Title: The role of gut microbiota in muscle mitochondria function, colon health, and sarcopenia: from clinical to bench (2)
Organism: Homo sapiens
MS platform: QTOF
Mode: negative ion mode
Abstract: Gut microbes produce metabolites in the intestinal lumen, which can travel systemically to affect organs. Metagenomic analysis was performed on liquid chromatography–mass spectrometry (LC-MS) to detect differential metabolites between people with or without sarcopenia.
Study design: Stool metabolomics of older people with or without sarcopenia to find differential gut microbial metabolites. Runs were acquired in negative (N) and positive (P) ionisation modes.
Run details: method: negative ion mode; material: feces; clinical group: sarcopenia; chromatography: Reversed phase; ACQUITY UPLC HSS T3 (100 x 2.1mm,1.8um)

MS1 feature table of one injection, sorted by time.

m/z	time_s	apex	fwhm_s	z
363.942	357	3.9e2	24	-
520.908	357	3.6e2	10	-
609.325	357	3.0e2	4	-
517.243	358	6.2e2	3	-
103.977	358	2.7e2	2	-
127.870	359	3.3e2	12	-
413.199	359	4.8e2	4	-
254.949	359	3.7e2	25	-
323.184	359	3.3e2	2	-
522.259	360	3.7e2	2	-
527.295	361	8.4e2	3	-
549.277	361	5.5e2	2	-
257.082	361	5.3e2	3	-
562.268	361	4.9e2	3	-
439.987	361	4.7e2	2	-
119.036	361	3.2e2	4	-
101.002	361	2.5e2	2	-
351.099	361	1.0e3	3	-
165.056	361	7.2e2	3	-
475.963	361	5.7e2	3	-
258.819	361	4.8e2	107	-
429.116	361	4.0e2	2	-
477.961	362	5.3e2	2	-
376.103	362	4.8e2	2	-
356.005	363	9.8e2	3	-
349.091	363	4.7e2	2	-
103.977	363	3.2e2	2	-
186.121	363	3.1e2	6	-
389.985	363	9.1e2	3	-
391.982	363	8.5e2	3	-
167.144	363	7.9e2	4	-
314.118	363	6.6e2	2	-
327.111	363	4.9e2	2	-
269.136	363	3.2e2	11	-
313.995	363	3.2e2	7	-
275.185	363	2.9e2	2	-
200.904	363	2.8e2	5	-
193.816	364	5.7e2	123	-
183.140	364	3.1e2	2	-
222.832	364	5.8e2	24	-
